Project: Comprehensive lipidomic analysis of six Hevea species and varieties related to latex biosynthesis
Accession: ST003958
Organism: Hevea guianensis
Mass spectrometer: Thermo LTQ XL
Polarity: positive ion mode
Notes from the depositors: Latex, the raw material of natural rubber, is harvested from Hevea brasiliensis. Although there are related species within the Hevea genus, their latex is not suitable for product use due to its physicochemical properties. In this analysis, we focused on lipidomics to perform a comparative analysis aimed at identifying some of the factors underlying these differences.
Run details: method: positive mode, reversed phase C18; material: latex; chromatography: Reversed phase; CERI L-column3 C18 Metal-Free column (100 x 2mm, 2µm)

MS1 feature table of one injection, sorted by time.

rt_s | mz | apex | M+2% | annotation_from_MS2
1118 | 718.6 | 7.2e4 | - |
1118 | 365.3 | 6.2e4 | - |
1118 | 675.5 | 4.3e4 | - |
1122 | 1222.8 | 6.5e5 | - |
1122 | 1224.9 | 2.4e5 | 7 |
1122 | 1215.7 | 1.5e5 | - |
1122 | 1197.8 | 1.3e5 | - |
1122 | 1199.8 | 7.0e4 | 28 |
1122 | 967.6 | 2.8e4 | - |
1122 | 962.7 | 1.9e4 | - |
1122 | 1208.8 | 1.8e4 | - |
1126 | 1195.8 | 6.4e5 | - |
1130 | 1194.8 | 3.6e5 | - | C73H108O12 [M+NH4]+
1134 | 617.5 | 1.6e4 | - |
1138 | 725.5 | 5.1e4 | 11 |
1138 | 305.2 | 3.4e4 | - |
1138 | 365.3 | 1.8e4 | - |
1138 | 603.5 | 1.3e4 | - |
1138 | 379.3 | 1.2e4 | - |
1142 | 687.5 | 3.6e5 | 11 |
1142 | 709.5 | 1.0e5 | - |
1142 | 732.6 | 2.2e4 | - |
1147 | 427.3 | 2.1e4 | - |
1147 | 792.6 | 1.1e4 | - |
1151 | 645.5 | 1.6e4 | - |
1151 | 667.5 | 1.3e4 | - |
1159 | 739.5 | 3.3e4 | - |
1163 | 701.5 | 2.6e5 | 12 |
1163 | 723.5 | 6.1e4 | 11 |
1163 | 746.6 | 1.1e4 | - |
1171 | 659.5 | 1.3e4 | - |
1176 | 663.4 | 2.1e5 | - |
1176 | 701.5 | 5.0e4 | - |
1183 | 1342.9 | 3.4e5 | - |
1183 | 685.4 | 3.2e5 | 12 |
1183 | 1371.0 | 1.9e5 | - |
1183 | 1326.9 | 4.9e4 | - |
1183 | 694.5 | 4.9e4 | - |
1183 | 1347.9 | 4.0e4 | - |
1183 | 663.5 | 4.0e4 | - |
1183 | 663.6 | 3.9e4 | - |
1183 | 663.6 | 3.6e4 | - |
1183 | 663.6 | 3.3e4 | - |
1183 | 663.6 | 3.1e4 | - |
1183 | 663.6 | 3.1e4 | - |
1183 | 663.5 | 2.9e4 | - |
1183 | 639.5 | 1.5e4 | - |
1183 | 337.3 | 1.3e4 | - |
1183 | 495.3 | 1.1e4 | - |
1183 | 708.4 | 1.1e4 | - |
1183 | 663.2 | 1.1e4 | - |
1183 | 1106.7 | 1.1e4 | - |
1183 | 1258.6 | 1.1e4 | - |
1183 | 663.2 | 1.1e4 | - |
1183 | 663.2 | 1.0e4 | - |
1187 | 663.5 | 5.8e6 | 12 |
1187 | 664.5 | 2.7e6 | 4 |
1187 | 708.5 | 2.2e6 | 12 |
1187 | 607.4 | 4.0e5 | 10 |
1187 | 680.5 | 2.7e5 | 11 |
1187 | 551.3 | 5.8e4 | - |
1187 | 736.5 | 2.2e4 | - |
1187 | 1129.9 | 1.9e4 | - |
1187 | 707.5 | 1.7e4 | - |
1187 | 736.5 | 1.4e4 | - |
1187 | 750.5 | 1.2e4 | - |
1191 | 663.5 | 3.3e6 | 21 |
1191 | 664.5 | 1.6e6 | 7 |
1195 | 838.6 | 2.9e4 | - |
1195 | 816.7 | 2.0e4 | - |
1195 | 654.6 | 2.0e4 | - |
1207 | 647.5 | 2.0e4 | - |
1207 | 669.5 | 1.5e4 | - |
1211 | 791.2 | 1.8e4 | - |
1211 | 429.1 | 1.7e4 | - |
1219 | 605.5 | 2.7e4 | - |
1219 | 710.6 | 1.7e4 | - |
1219 | 682.6 | 1.2e4 | - |
1219 | 791.3 | 1.1e4 | - |
1223 | 685.4 | 2.7e4 | 19 |
1223 | 666.5 | 1.3e4 | - |
1227 | 661.5 | 1.4e4 | - |
1231 | 615.5 | 2.2e4 | - |
1231 | 830.7 | 1.3e4 | - |
1231 | 852.7 | 1.3e4 | - |
1231 | 668.6 | 9.8e3 | - |
1235 | 337.3 | 1.9e4 | - |
1240 | 641.5 | 2.7e4 | - |
1240 | 339.3 | 1.2e4 | - |
1240 | 601.5 | 9.6e3 | - |
1244 | 792.2 | 1.1e4 | - |
1248 | 667.6 | 9.9e3 | - |
1252 | 684.6 | 1.0e4 | - |
1264 | 844.7 | 6.6e4 | 17 |
1264 | 423.3 | 1.4e4 | - |
1264 | 868.7 | 1.1e4 | - |
1268 | 866.7 | 7.8e4 | - |
1268 | 682.6 | 4.8e4 | - |
1268 | 882.6 | 1.5e4 | - |
1276 | 503.1 | 1.6e4 | 26 |
1276 | 758.2 | 1.3e4 | - |
1276 | 429.1 | 1.2e4 | - |
1276 | 649.5 | 1.2e4 | - |
1281 | 979.7 | 4.2e4 | - |
1281 | 1024.8 | 2.0e4 | - |
1285 | 784.7 | 1.2e4 | - |
1289 | 826.7 | 1.1e4 | - |
1293 | 848.7 | 2.2e4 | - |
1293 | 808.7 | 1.1e4 | - |
1297 | 993.7 | 1.7e4 | - |
1297 | 663.6 | 1.6e4 | - |
1297 | 419.4 | 1.3e4 | - |
1297 | 475.4 | 1.1e4 | - |
1301 | 880.7 | 1.5e4 | - |
1301 | 858.7 | 1.5e4 | - |
1301 | 696.6 | 1.1e4 | - |
1301 | 341.2 | 1.1e4 | - |
1305 | 643.5 | 4.5e4 | - |
1305 | 961.7 | 2.9e4 | 24 |
1305 | 603.5 | 1.8e4 | - |
1305 | 337.3 | 1.6e4 | - |
1305 | 659.5 | 1.6e4 | - |
1305 | 638.6 | 9.8e3 | - |
1313 | 908.7 | 4.5e4 | 26 |
1313 | 930.7 | 4.0e4 | - |
1313 | 953.8 | 1.3e4 | - |
1326 | 926.8 | 4.2e4 | 21 |
1326 | 778.7 | 2.3e4 | - |
1326 | 750.6 | 2.0e4 | - |
1326 | 673.6 | 1.8e4 | - |
1326 | 882.7 | 1.6e4 | - |
1330 | 922.7 | 2.1e4 | - |
1330 | 859.6 | 1.2e4 | - |
1330 | 944.7 | 1.1e4 | - |
1334 | 682.6 | 3.0e4 | 11 |
1334 | 872.7 | 2.6e4 | - |
1334 | 832.2 | 2.6e4 | - |
1334 | 894.7 | 2.5e4 | - |
1334 | 833.2 | 2.3e4 | - |
1334 | 355.1 | 1.7e4 | - |
1334 | 710.7 | 1.5e4 | - |
1334 | 854.7 | 1.5e4 | - |
1334 | 704.6 | 1.2e4 | - |
1338 | 975.7 | 2.8e4 | - |
1342 | 902.7 | 5.6e4 | 17 |
1342 | 880.7 | 5.1e4 | - |
1342 | 918.7 | 1.7e4 | - |
1342 | 466.3 | 1.4e4 | - |
1346 | 912.7 | 5.1e4 | - |
1346 | 867.7 | 3.2e4 | - |
1346 | 905.6 | 3.0e4 | - |
1346 | 884.7 | 2.4e4 | - |
1350 | 889.7 | 6.1e4 | - |
1350 | 570.4 | 1.4e4 | - |
1350 | 812.7 | 1.0e4 | - |
1354 | 989.7 | 2.0e4 | - |
1358 | 645.5 | 1.2e4 | - |
1363 | 684.6 | 5.3e4 | - |
1363 | 706.6 | 1.9e4 | - |
1363 | 835.6 | 1.5e4 | - |
1363 | 666.6 | 9.6e3 | - |
1367 | 1003.8 | 3.0e4 | 22 |
1367 | 903.7 | 2.2e4 | - |
1375 | 861.7 | 1.0e5 | 15 |
1375 | 884.7 | 5.8e4 | 21 |
1375 | 877.6 | 3.4e4 | - |
1375 | 397.4 | 2.9e4 | - |
1375 | 727.6 | 1.8e4 | - |
1375 | 772.6 | 1.5e4 | - |
1375 | 792.2 | 1.3e4 | - |
1379 | 856.7 | 1.1e5 | 18 |
1379 | 460.3 | 9.5e3 | - |
1383 | 906.3 | 4.0e4 | - |
1383 | 429.1 | 2.1e4 | - |
1383 | 697.2 | 1.1e4 | - |
1387 | 882.7 | 5.7e4 | - |
1387 | 904.7 | 5.5e4 | 20 |
1387 | 927.8 | 2.3e4 | 14 |
1387 | 468.3 | 1.6e4 | - |
1387 | 920.7 | 1.4e4 | - |
1387 | 486.3 | 1.4e4 | - |
1387 | 807.2 | 1.3e4 | - |
1395 | 647.4 | 6.3e4 | - |
1402 | 1258.6 | 1.2e4 | - |
1403 | 647.5 | 1.3e7 | 14 | C42H64O3P+
1403 | 647.2 | 3.5e4 | - |
1403 | 647.2 | 2.6e4 | - |
1404 | 647.2 | 3.3e4 | - |
1404 | 647.2 | 2.9e4 | - |
1404 | 647.2 | 2.8e4 | - |
1404 | 647.2 | 2.7e4 | - |
1404 | 647.1 | 2.5e4 | - |
1404 | 647.1 | 2.2e4 | - |
1404 | 647.0 | 1.9e4 | - |
1404 | 647.1 | 1.7e4 | - |
1404 | 647.0 | 1.6e4 | - |
1404 | 646.9 | 1.5e4 | - |
1404 | 646.7 | 9.8e3 | - |
1405 | 647.5 | 1.5e7 | 11 | C42H64O3P+
1405 | 648.5 | 6.5e6 | 4 |
1405 | 648.1 | 2.2e4 | - |
1405 | 501.3 | 2.1e4 | - |
1405 | 648.2 | 2.1e4 | - |
1405 | 239.1 | 1.6e4 | - |
1405 | 1106.6 | 1.5e4 | - |
1405 | 646.9 | 1.5e4 | - |
1405 | 646.8 | 1.0e4 | - |
1405 | 647.5 | 1.6e7 | - | C42H64O3P+
1405 | 648.5 | 7.1e6 | 4 |
1405 | 647.7 | 4.6e4 | - |
1405 | 347.2 | 4.3e4 | - |
1405 | 591.4 | 4.0e4 | - |
1405 | 647.7 | 3.6e4 | - |
1405 | 647.8 | 3.3e4 | - |
1405 | 647.9 | 2.9e4 | - |
1405 | 647.8 | 2.6e4 | - |
1405 | 647.9 | 2.6e4 | - |
1405 | 646.9 | 1.5e4 | - |
1405 | 646.9 | 1.0e4 | - |
1405 | 646.7 | 9.8e3 | - |
1406 | 647.5 | 1.6e7 | - | C42H64O3P+
1406 | 647.7 | 4.2e4 | - |
1406 | 403.2 | 4.2e4 | - |
1406 | 647.7 | 4.0e4 | - |
1406 | 647.7 | 4.0e4 | - |
1406 | 647.7 | 3.4e4 | - |
1406 | 647.8 | 3.2e4 | - |
1406 | 647.8 | 3.1e4 | - |
1406 | 647.8 | 2.5e4 | - |
1406 | 647.9 | 2.4e4 | - |
1406 | 648.0 | 2.3e4 | - |
1406 | 647.9 | 2.1e4 | - |
1406 | 647.0 | 1.7e4 | - |
1406 | 647.0 | 1.5e4 | - |
1406 | 646.9 | 1.5e4 | - |
1406 | 646.8 | 1.4e4 | - |
1406 | 1146.6 | 1.3e4 | - |
1406 | 646.8 | 1.1e4 | - |
1406 | 646.8 | 9.6e3 | - |
1407 | 647.5 | 1.6e7 | - |
1407 | 647.7 | 3.4e4 | - |
1407 | 1129.9 | 2.6e4 | - |
1407 | 648.2 | 2.5e4 | - |
1407 | 647.8 | 2.4e4 | - |
1407 | 647.9 | 2.2e4 | - |
1407 | 648.7 | 1.9e4 | - |
1407 | 441.3 | 1.5e4 | - |
1407 | 646.8 | 1.2e4 | - |
1407 | 708.5 | 1.2e4 | - |
1407 | 647.5 | 1.5e7 | - |
1407 | 648.6 | 3.7e4 | - |
1407 | 648.6 | 3.5e4 | - |
1407 | 355.2 | 3.2e4 | - |
1407 | 647.8 | 3.2e4 | - |
1407 | 648.7 | 2.6e4 | - |
1407 | 648.0 | 2.3e4 | - |
1407 | 647.9 | 2.2e4 | - |
1409 | 648.5 | 7.0e6 | - |
1409 | 663.5 | 3.1e4 | - |
1413 | 647.5 | 7.5e6 | - |
1413 | 837.7 | 6.1e4 | 22 |
1413 | 940.7 | 4.8e4 | - |
1413 | 968.8 | 4.5e4 | - |
1413 | 832.7 | 4.5e4 | - |
1413 | 923.7 | 2.6e4 | - |
1413 | 994.8 | 2.2e4 | - |
1413 | 853.6 | 1.9e4 | - |
1417 | 647.5 | 3.5e6 | - |
1417 | 397.4 | 2.5e4 | - |
1417 | 1258.6 | 1.1e4 | - |
1421 | 863.7 | 1.0e5 | 16 |
1421 | 858.7 | 6.9e4 | - |
1421 | 886.7 | 5.7e4 | 18 |
1421 | 879.6 | 3.6e4 | - |
1421 | 846.7 | 3.5e4 | - |
1421 | 818.7 | 2.7e4 | - |
1425 | 981.3 | 7.1e4 | - |
1425 | 980.3 | 6.3e4 | - |
1425 | 429.1 | 1.4e4 | - |
1425 | 503.1 | 1.1e4 | - |
1425 | 712.7 | 1.0e4 | - |
1429 | 1074.8 | 9.5e3 | - |
1437 | 884.7 | 1.4e5 | - |
1437 | 906.7 | 1.1e5 | 23 |
1437 | 929.8 | 4.5e4 | - |
1437 | 470.3 | 3.7e4 | - |
1437 | 488.4 | 3.3e4 | - |
1437 | 991.7 | 1.2e4 | - |
1437 | 866.7 | 9.8e3 | - |
1441 | 699.6 | 7.3e4 | 21 |
1441 | 791.2 | 2.5e4 | - |
1441 | 921.7 | 1.4e4 | - |
1441 | 782.7 | 1.0e4 | - |
1445 | 975.7 | 1.4e4 | - |
1457 | 989.7 | 1.1e4 | - |
1457 | 864.7 | 1.0e4 | - |
1465 | 935.7 | 1.2e5 | - |
1465 | 1055.3 | 9.5e4 | - |
1465 | 1054.3 | 8.2e4 | - |
1465 | 503.1 | 1.0e4 | - |
1469 | 888.8 | 1.1e5 | 25 |
1469 | 840.7 | 7.5e4 | 19 |
1469 | 795.6 | 6.9e4 | 28 |
1469 | 881.7 | 5.8e4 | 21 |
1469 | 817.6 | 2.3e4 | - |
1469 | 812.7 | 2.1e4 | - |
1469 | 1003.8 | 1.7e4 | - |
1469 | 715.6 | 1.6e4 | - |
1469 | 760.6 | 1.1e4 | - |
1473 | 936.7 | 6.2e5 | 8 |
1473 | 980.8 | 5.8e5 | 23 |
1473 | 952.7 | 2.2e5 | 20 |
1473 | 865.7 | 1.8e5 | 16 |
1473 | 957.7 | 1.7e5 | 19 |
1473 | 860.7 | 1.4e5 | 16 |
1473 | 973.7 | 1.2e5 | 27 |
1473 | 397.4 | 4.0e4 | - |
1473 | 291.2 | 2.5e4 | - |
1473 | 1077.8 | 1.5e4 | - |
1473 | 1076.8 | 1.2e4 | - |
1473 | 967.7 | 1.0e4 | - |
1473 | 655.5 | 9.6e3 | - |
1477 | 750.6 | 6.3e4 | - |
1477 | 751.6 | 5.9e4 | - |
1477 | 768.7 | 4.9e4 | - |
1477 | 789.6 | 2.4e4 | 16 |
1481 | 718.6 | 3.3e4 | - |
1481 | 613.6 | 1.8e4 | - |
1481 | 838.7 | 1.1e4 | - |
1485 | 1004.3 | 9.6e3 | - |
1489 | 949.7 | 1.0e6 | 24 |
1489 | 994.8 | 4.0e5 | - |
1489 | 971.7 | 1.4e5 | 25 |
1489 | 987.7 | 1.1e5 | 26 |
1489 | 996.8 | 8.9e4 | - |
1489 | 975.7 | 3.4e4 | - |
1489 | 881.7 | 1.0e4 | - |
1498 | 963.7 | 2.2e5 | - |
1498 | 715.2 | 1.7e4 | - |
1502 | 1129.3 | 1.2e5 | - |
1502 | 1128.3 | 1.1e5 | - |
1502 | 732.6 | 6.4e4 | - |
1502 | 907.7 | 5.6e4 | 19 |
1502 | 886.8 | 3.5e4 | - |
1502 | 427.3 | 3.0e4 | - |
1502 | 915.8 | 1.8e4 | - |
1502 | 1226.9 | 1.7e4 | - |
1502 | 924.7 | 1.3e4 | - |
1502 | 1003.3 | 1.1e4 | - |
1506 | 964.7 | 4.4e5 | - |
1506 | 1009.8 | 1.4e5 | - |
1506 | 989.7 | 3.1e4 | - |
1506 | 961.7 | 2.0e4 | - |
1506 | 1006.8 | 1.4e4 | - |
1506 | 883.3 | 1.4e4 | - |
1510 | 792.2 | 1.5e4 | - |
1514 | 981.7 | 6.0e5 | - |
1514 | 933.7 | 2.9e5 | - |
1517 | 1008.8 | 5.9e6 | - |
1517 | 977.7 | 6.6e5 | - |
1517 | 963.4 | 5.5e4 | - |
1517 | 963.3 | 4.8e4 | - |
1517 | 1024.8 | 3.3e4 | - |
1521 | 964.7 | 1.8e7 | 8 |
1521 | 986.7 | 1.7e6 | 8 |
1521 | 1001.7 | 1.3e6 | 25 |
1521 | 655.5 | 7.8e5 | 13 |
1521 | 963.8 | 1.8e5 | - |
1521 | 292.2 | 1.7e5 | - |
1521 | 963.9 | 1.6e5 | - |
1521 | 963.6 | 1.5e5 | - |
1521 | 963.6 | 1.1e5 | - |
1521 | 963.6 | 1.1e5 | - |
1521 | 963.5 | 9.9e4 | - |
1521 | 964.5 | 9.5e4 | - |
1521 | 240.9 | 9.2e4 | - |
1521 | 1043.7 | 9.2e4 | - |
1521 | 964.5 | 9.1e4 | - |
1521 | 964.4 | 8.4e4 | - |
1521 | 1129.9 | 8.4e4 | - |
1521 | 1036.8 | 8.0e4 | - |
1521 | 963.5 | 7.8e4 | - |
1521 | 963.4 | 7.5e4 | - |
1521 | 1007.8 | 7.1e4 | - |
1521 | 963.5 | 6.9e4 | - |
1521 | 963.4 | 5.9e4 | - |
1521 | 241.2 | 5.1e4 | - |
1521 | 963.2 | 4.7e4 | - |
1521 | 1106.6 | 4.1e4 | - |
1524 | 963.7 | 2.1e7 | - |
1524 | 964.7 | 1.4e7 | - |
1524 | 947.7 | 1.1e5 | - |
1524 | 1070.7 | 1.1e5 | - |
1528 | 963.7 | 1.3e7 | - |
1528 | 980.8 | 7.0e6 | 29 |
1528 | 1009.8 | 4.5e6 | 10 |
1528 | 978.7 | 2.9e6 | - |
1531 | 1022.8 | 4.0e6 | 26 |
1531 | 921.7 | 7.0e4 | - |
1534 | 999.7 | 1.7e6 | 24 |
